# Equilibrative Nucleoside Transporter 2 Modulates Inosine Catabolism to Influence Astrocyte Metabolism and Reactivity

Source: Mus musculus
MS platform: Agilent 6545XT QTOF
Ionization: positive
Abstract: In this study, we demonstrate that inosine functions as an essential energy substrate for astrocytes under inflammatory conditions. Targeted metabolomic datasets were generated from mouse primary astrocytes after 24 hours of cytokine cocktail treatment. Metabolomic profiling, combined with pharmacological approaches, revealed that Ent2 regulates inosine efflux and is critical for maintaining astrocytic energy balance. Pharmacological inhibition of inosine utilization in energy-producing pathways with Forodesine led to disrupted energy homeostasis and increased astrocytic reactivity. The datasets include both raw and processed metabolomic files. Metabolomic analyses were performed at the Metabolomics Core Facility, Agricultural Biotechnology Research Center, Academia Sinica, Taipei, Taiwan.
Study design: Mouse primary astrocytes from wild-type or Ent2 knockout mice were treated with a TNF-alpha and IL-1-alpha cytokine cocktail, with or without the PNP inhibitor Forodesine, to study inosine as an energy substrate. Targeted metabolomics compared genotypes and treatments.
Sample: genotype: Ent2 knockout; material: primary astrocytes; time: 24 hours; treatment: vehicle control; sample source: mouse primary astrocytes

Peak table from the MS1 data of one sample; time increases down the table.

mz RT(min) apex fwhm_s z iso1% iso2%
111.080 2.25 9.6e2 14 - - -
130.085 2.25 4.8e2 13 - - -
159.028 2.25 4.5e2 13 - - -
114.893 2.25 4.2e2 11 - - -
125.096 2.25 3.9e2 3 - - -
165.091 2.25 3.6e2 4 - - -
253.075 2.26 1.3e3 4 - - -
139.051 2.26 5.4e2 22 - - -
247.073 2.26 4.8e2 28 - - -
142.064 2.26 4.1e2 5 - - -
106.066 2.26 2.9e2 4 - - -
180.101 2.26 2.9e2 4 - - -
95.060 2.26 1.2e3 6 - - -
240.043 2.26 1.1e3 5 - - -
205.097 2.26 9.1e2 6 - - -
117.057 2.26 3.9e2 5 - - -
131.070 2.26 3.1e2 5 - - -
168.065 2.27 1.3e3 5 - - -
146.060 2.27 1.1e3 7 - - -
196.053 2.27 6.9e2 4 - - -
392.195 2.27 6.5e2 4 - - -
130.065 2.27 6.4e2 6 - - -
156.077 2.27 5.4e2 5 - - -
144.080 2.27 5.3e2 7 - - -
225.080 2.27 3.3e2 3 - - -
150.112 2.27 3.2e2 11 - - -
413.264 2.27 3.1e2 3 - - -
223.976 2.28 8.9e2 22 - - -
227.095 2.28 7.4e2 4 - - -
143.072 2.28 4.4e2 2 - - -
249.061 2.28 3.2e2 5 - - -
118.066 2.29 5.8e2 7 - - -
154.086 2.29 3.6e2 8 - - -
169.085 2.30 8.0e2 16 - - -
251.982 2.30 4.8e2 21 - - -
391.283 2.30 4.5e2 18 - - -
129.102 2.30 4.2e2 13 - - -
359.126 2.30 3.0e2 9 - - -
182.080 2.31 6.2e2 19 - - -
358.135 2.31 4.6e2 8 - - -
167.068 2.31 4.0e2 10 - - -
242.125 2.31 9.9e2 9 - - -
326.091 2.32 6.8e2 10 - - -
253.128 2.32 4.0e2 3 - - -
231.025 2.33 5.8e2 42 - - -
136.075 2.33 4.6e2 6 - - -
215.138 2.33 4.1e2 6 - - -
393.285 2.33 3.8e2 33 - - -
413.264 2.33 2.8e2 6 - - -
323.146 2.34 2.5e2 2 - - -
395.089 2.35 6.5e2 11 - - -
173.038 2.35 4.0e2 3 - - -
58.995 2.35 3.8e2 3 - - -
154.133 2.36 1.2e3 13 - - -
355.117 2.36 1.2e3 10 - - -
98.006 2.36 8.3e2 4 - - -
247.055 2.36 6.4e2 3 - - -
102.001 2.36 6.1e2 5 - - -
127.075 2.36 5.8e2 17 - - -
162.021 2.36 5.0e2 5 - - -
219.040 2.36 3.7e2 3 - - -
307.044 2.36 1.0e3 12 - - -
250.080 2.36 9.3e2 4 - - -
204.116 2.36 9.1e2 4 - - -
228.097 2.36 9.0e2 4 - - -
168.011 2.36 8.9e2 4 - - -
222.084 2.36 8.7e2 4 - - -
188.037 2.36 5.0e2 2 - - -
216.080 2.36 4.6e2 3 - - -
85.065 2.36 4.4e2 36 - - -
161.037 2.36 3.3e2 2 - - -
181.123 2.36 3.3e2 16 - - -
100.040 2.37 1.2e3 5 - - -
213.032 2.37 1.0e3 4 - - -
306.049 2.37 9.9e2 5 - - -
101.071 2.37 7.8e2 5 - - -
303.184 2.37 7.7e2 10 - - -
183.102 2.37 5.9e2 40 - - -
322.023 2.37 5.7e2 4 - - -
179.106 2.37 3.7e2 17 - - -
173.074 2.37 3.5e2 2 - - -
80.050 2.37 3.5e2 4 - - -
154.085 2.37 3.4e2 12 - - -
233.057 2.37 3.4e2 2 - - -
156.047 2.37 3.2e2 2 - - -
223.021 2.38 8.7e2 4 - - -
95.024 2.38 6.1e2 8 - - -
82.998 2.38 5.6e2 31 - - -
75.092 2.38 4.5e2 14 - - -
157.085 2.38 4.3e2 12 - - -
122.096 2.38 4.2e2 20 - - -
157.043 2.38 4.0e2 4 - - -
176.065 2.38 3.6e2 9 - - -
129.066 2.38 3.3e2 3 - - -
386.083 2.39 1.4e3 9 - - -
128.016 2.39 1.1e3 5 - - -
159.059 2.39 8.9e2 4 - - -
124.076 2.39 6.1e2 4 - - -
276.178 2.39 4.1e2 15 - - -
102.055 2.39 3.9e2 4 - - -
125.095 2.39 3.4e2 3 - - -
325.167 2.39 3.1e2 3 - - -
324.006 2.39 2.8e2 5 - - -
296.243 2.39 2.6e2 5 - - -
90.055 2.40 1.3e3 5 - - -
184.096 2.40 7.5e2 4 - - -
421.328 2.40 4.7e2 20 - - -
94.065 2.40 3.2e2 12 - - -
169.096 2.41 9.2e2 4 - - -
202.107 2.41 1.2e3 5 - - -
113.059 2.41 9.3e2 39 - - -
156.139 2.41 4.3e2 17 - - -
111.055 2.41 3.9e2 8 - - -
87.044 2.41 3.9e2 4 - - -
234.090 2.41 3.6e2 6 - - -
250.987 2.41 3.4e2 11 - - -
59.049 2.41 3.0e2 7 - - -
81.913 2.41 2.5e2 6 - - -
144.927 2.42 1.1e3 8 - - -
266.074 2.42 8.0e2 10 - - -
139.075 2.42 6.3e2 42 - - -
118.122 2.42 3.6e2 8 - - -
202.179 2.43 6.5e2 46 - - -
109.076 2.43 6.5e2 41 - - -
124.025 2.43 5.2e2 25 - - -
183.085 2.43 4.0e2 5 - - -
288.288 2.43 2.9e2 3 - - -
269.162 2.44 4.7e2 2 - - -
199.192 2.44 2.5e2 5 - - -
160.901 2.45 4.0e2 8 - - -
147.169 2.46 8.8e2 14 - - -
216.033 2.46 8.0e2 4 - - -
95.049 2.46 2.8e2 9 - - -
209.053 2.46 5.5e2 3 - - -
156.029 2.46 3.0e2 4 - - -
162.013 2.47 6.3e2 3 - - -
134.081 2.49 3.9e2 6 - - -
196.169 2.49 3.7e2 12 - - -
229.129 2.49 3.5e2 9 - - -
69.070 2.51 1.3e3 9 - - -
115.076 2.51 9.0e2 43 - - -
76.997 2.51 8.8e2 10 - - -
94.041 2.51 7.2e2 6 - - -
141.010 2.51 6.9e2 3 - - -
107.049 2.51 6.9e2 5 - - -
228.191 2.51 6.5e2 13 - - -
262.002 2.51 6.5e2 4 - - -
113.016 2.51 5.9e2 2 - - -
106.066 2.51 5.7e2 11 - - -
193.120 2.51 5.7e2 12 - - -
113.115 2.51 5.1e2 17 - - -
108.056 2.51 5.0e2 2 - - -
156.112 2.51 3.9e2 18 - - -
292.096 2.51 2.8e2 2 - - -
183.003 2.51 7.7e2 3 - - -
198.196 2.51 7.4e2 18 - - -
125.015 2.51 6.1e2 4 - - -
155.026 2.51 5.4e2 9 - - -
155.007 2.51 5.1e2 9 - - -
228.005 2.51 4.1e2 6 - - -
148.039 2.51 3.7e2 4 - - -
131.007 2.51 3.4e2 3 - - -
198.122 2.52 5.9e2 7 - - -
275.979 2.52 5.8e2 5 - - -
182.001 2.52 5.4e2 9 - - -
233.014 2.52 5.3e2 10 - - -
195.138 2.52 4.5e2 42 - - -
101.017 2.53 1.2e3 3 - - -
96.056 2.53 5.0e2 3 - - -
199.983 2.53 3.4e2 4 - - -
87.044 2.53 3.0e2 2 - - -
180.077 2.54 6.0e2 2 - - -
225.131 2.54 5.8e2 42 - - -
156.077 2.54 5.5e2 5 - - -
128.070 2.54 5.3e2 43 - - -
234.091 2.54 3.9e2 4 - - -
150.058 2.55 1.4e3 9 - - -
125.071 2.55 7.7e2 13 - - -
157.086 2.55 4.1e2 11 - - -
134.118 2.55 4.1e2 7 - - -
112.095 2.55 3.1e2 7 - - -
205.994 2.56 9.5e2 4 - - -
389.997 2.56 7.6e2 3 - - -
100.021 2.56 6.3e2 4 - - -
157.043 2.56 6.2e2 3 - - -
665.119 2.56 6.2e2 2 - - -
237.036 2.56 5.9e2 4 - - -
175.053 2.56 5.0e2 3 - - -
114.092 2.56 4.9e2 5 - - -
205.045 2.56 4.3e2 4 - - -
169.061 2.56 4.2e2 9 - - -
290.063 2.56 3.6e2 2 - - -
394.121 2.56 1.3e3 3 - - -
217.028 2.56 8.4e2 3 - - -
152.070 2.56 5.7e2 24 - - -
57.034 2.56 4.1e2 8 - - -
318.057 2.56 3.3e2 3 - - -
149.096 2.56 3.2e2 2 - - -
82.065 2.57 6.5e2 44 - - -
259.020 2.57 4.8e2 2 - - -
86.032 2.57 4.1e2 8 - - -
99.099 2.57 4.0e2 22 - - -
96.044 2.57 3.1e2 4 - - -
121.040 2.58 1.3e3 3 - - -
393.089 2.59 9.3e2 2 - - -
144.065 2.59 6.9e2 7 - - -
96.068 2.59 5.4e2 7 - - -
173.092 2.59 4.2e2 2 - - -
95.060 2.60 1.4e3 3 - - -
283.070 2.60 1.1e3 2 - - -
241.079 2.60 8.7e2 3 - - -
155.081 2.60 7.2e2 4 - - -
100.040 2.60 6.5e2 6 - - -
219.098 2.60 4.3e2 2 - - -
219.043 2.61 1.1e3 4 - - -
186.074 2.61 5.6e2 6 - - -
160.096 2.61 5.2e2 3 - - -
124.086 2.61 4.7e2 44 - - -
194.102 2.61 4.5e2 10 - - -
109.040 2.61 4.3e2 2 - - -
88.076 2.61 3.6e2 2 - - -
151.113 2.61 3.1e2 3 - - -
75.055 2.61 1.3e3 3 - - -
100.076 2.61 9.4e2 11 - - -
303.184 2.61 9.3e2 4 - - -
123.117 2.61 5.0e2 37 - - -
218.113 2.61 4.7e2 10 - - -
74.060 2.61 4.3e2 16 - - -
199.983 2.61 3.3e2 5 - - -
169.086 2.62 6.5e2 19 - - -
204.086 2.62 5.7e2 10 - - -
176.092 2.62 5.6e2 6 - - -
454.220 2.62 5.2e2 7 - - -
337.141 2.62 4.5e2 31 - - -
181.123 2.62 3.7e2 12 - - -
80.050 2.62 3.3e2 9 - - -
96.080 2.63 5.0e2 42 - - -
155.070 2.63 4.9e2 33 - - -
155.108 2.63 4.4e2 29 - - -
78.985 2.63 3.9e2 14 - - -
59.073 2.63 2.8e2 6 - - -
130.159 2.64 9.0e2 43 - - -
156.139 2.64 5.9e2 8 - - -
391.284 2.64 5.0e2 16 - - -
421.328 2.64 3.5e2 12 - - -
101.060 2.65 8.6e2 43 - - -
127.075 2.65 5.7e2 22 - - -
425.362 2.65 4.1e2 11 - - -
166.086 2.65 3.4e2 3 - - -
226.179 2.65 2.9e2 3 - - -
197.176 2.66 5.4e2 2 - - -
281.988 2.66 3.0e2 3 - - -
342.195 2.66 1.1e3 3 - - -
143.117 2.66 6.2e2 11 - - -
141.091 2.66 5.2e2 34 - - -
251.982 2.66 4.0e2 15 - - -
142.122 2.66 3.9e2 8 - - -
121.064 2.66 2.8e2 4 - - -
194.117 2.67 9.0e2 45 - - -
83.085 2.67 3.2e2 9 - - -
179.106 2.67 3.0e2 6 - - -
114.037 2.68 1.3e3 3 - - -
140.069 2.68 6.1e2 9 - - -
126.066 2.68 5.3e2 14 - - -
201.101 2.69 1.2e3 14 - - -
99.055 2.69 4.9e2 5 - - -
196.169 2.69 3.9e2 6 - - -
413.266 2.69 2.8e2 6 - - -
110.060 2.69 2.8e2 4 - - -
131.069 2.69 2.5e2 3 - - -
114.103 2.70 9.6e2 2 - - -
167.107 2.70 7.8e2 43 - - -
108.044 2.70 4.1e2 7 - - -
447.343 2.70 2.9e2 4 - - -
417.095 2.70 2.5e2 3 - - -
123.055 2.71 1.1e3 9 - - -
130.086 2.71 6.4e2 13 - - -
181.124 2.72 3.0e2 5 - - -
93.070 2.73 5.4e2 11 - - -
108.081 2.73 3.2e2 11 - - -
81.913 2.73 2.6e2 3 - - -
436.088 2.73 2.5e2 4 - - -
109.064 2.75 6.1e2 29 - - -
276.101 2.75 4.3e2 6 - - -
501.065 2.76 1.1e3 6 - - -
163.976 2.76 1.1e3 9 - - -
85.910 2.76 4.9e2 46 - - -
817.036 2.76 3.1e2 7 - - -
376.050 2.76 5.2e2 7 - - -
147.043 2.76 5.2e2 6 - - -
648.060 2.76 5.2e2 7 - - -
626.078 2.76 4.8e2 5 - - -
413.999 2.76 3.7e2 7 - - -
85.065 2.76 2.9e2 3 - - -
795.055 2.77 7.6e2 7 - - -
119.049 2.77 6.1e2 7 - - -
266.233 2.77 4.3e2 5 - - -
121.064 2.77 3.9e2 7 - - -
253.032 2.77 3.0e2 6 - - -
123.044 2.78 1.3e3 7 - - -
110.096 2.78 9.8e2 8 - - -
545.027 2.78 6.2e2 8 - - -
95.049 2.78 5.7e2 8 - - -
153.138 2.78 4.5e2 43 - - -
142.142 2.78 3.0e2 4 - - -
107.049 2.78 2.9e2 7 - - -
273.017 2.79 7.1e2 8 - - -
222.112 2.79 6.8e2 14 - - -
55.054 2.79 6.7e2 22 - - -
670.041 2.79 5.9e2 8 - - -
157.169 2.79 4.3e2 10 - - -
147.077 2.79 3.9e2 4 - - -
189.086 2.79 3.7e2 3 - - -
137.078 2.79 3.7e2 5 - - -
83.911 2.80 1.2e3 47 - - -
294.999 2.80 5.7e2 9 - - -
539.019 2.80 4.5e2 7 - - -
111.055 2.80 3.2e2 5 - - -
420.014 2.81 9.4e2 9 - - -
70.066 2.81 8.1e2 9 - - -
692.022 2.81 2.8e2 4 - - -
103.955 2.81 7.7e2 17 - - -
98.060 2.81 6.5e2 2 - - -
113.071 2.81 5.1e2 2 - - -
74.072 2.81 4.9e2 2 - - -
113.115 2.81 3.9e2 5 - - -
169.133 2.81 3.7e2 11 - - -
82.914 2.81 3.1e2 7 - - -
90.110 2.81 3.0e2 5 - - -
127.024 2.82 9.6e2 8 - - -
359.124 2.82 5.0e2 15 - - -
150.000 2.82 2.4e2 3 - - -
196.144 2.83 7.7e2 8 - - -
198.197 2.83 6.5e2 8 - - -
342.236 2.83 4.9e2 15 - - -
435.986 2.83 4.4e2 8 - - -
180.102 2.83 4.2e2 6 - - -
185.960 2.84 1.3e3 19 - - -
457.966 2.84 3.5e2 4 - - -
332.956 2.85 5.8e2 9 - - -
310.965 2.93 5.9e2 5 - - -
262.164 2.94 5.4e2 3 - - -
226.091 2.95 6.6e2 5 - - -
165.054 2.96 1.4e3 4 - - -
182.082 2.96 1.2e3 5 - - -
123.044 2.96 8.2e2 3 - - -
143.019 2.96 6.9e2 6 - - -
201.101 2.96 3.4e2 4 - - -
200.095 2.96 1.2e3 6 - - -
241.202 2.96 6.6e2 6 - - -
77.038 2.96 4.9e2 4 - - -
119.049 2.96 3.8e2 3 - - -
104.082 2.97 9.0e2 5 - - -
95.086 2.97 4.3e2 5 - - -
104.071 2.98 1.0e3 6 - - -
55.054 2.98 5.7e2 6 - - -
99.044 2.98 4.3e2 5 - - -
294.997 2.98 4.2e2 6 - - -
441.994 2.98 4.1e2 4 - - -
213.208 2.98 3.3e2 4 - - -
122.081 2.99 1.1e3 6 - - -
196.144 2.99 1.0e3 20 - - -
420.013 2.99 7.6e2 7 - - -
435.982 2.99 5.5e2 5 - - -
262.121 2.99 5.5e2 4 - - -
113.060 2.99 5.2e2 6 - - -
359.124 2.99 4.0e2 5 - - -
90.111 2.99 4.0e2 4 - - -
121.102 2.99 3.6e2 3 - - -
223.977 2.99 3.5e2 4 - - -
109.101 2.99 3.2e2 2 - - -
105.953 2.99 2.7e2 4 - - -
686.012 2.99 2.6e2 3 - - -
116.107 3.00 1.3e3 6 - - -
103.086 3.00 6.9e2 5 - - -
156.113 3.00 5.5e2 8 - - -
115.076 3.00 3.7e2 5 - - -
101.060 3.00 3.5e2 4 - - -
169.086 3.00 3.4e2 2 - - -
99.081 3.01 1.0e3 7 - - -
288.983 3.01 8.6e2 12 - - -
545.026 3.01 5.1e2 10 - - -
168.043 3.01 4.1e2 9 - - -
167.107 3.01 3.7e2 4 - - -
279.059 3.01 3.5e2 2 - - -
222.113 3.01 5.7e2 7 - - -
125.071 3.01 5.6e2 5 - - -
361.189 3.01 5.3e2 5 - - -
114.066 3.01 4.8e2 5 - - -
795.055 3.02 8.0e2 4 - - -
670.040 3.02 4.7e2 5 - - -
106.087 3.02 4.6e2 4 - - -
297.160 3.02 3.6e2 2 - - -
186.088 3.03 7.2e2 9 - - -
539.019 3.03 5.6e2 8 - - -
82.914 3.03 3.1e2 2 - - -
413.998 3.04 8.9e2 9 - - -
271.158 3.04 4.9e2 12 - - -
789.046 3.04 2.6e2 3 - - -
648.059 3.05 7.4e2 6 - - -
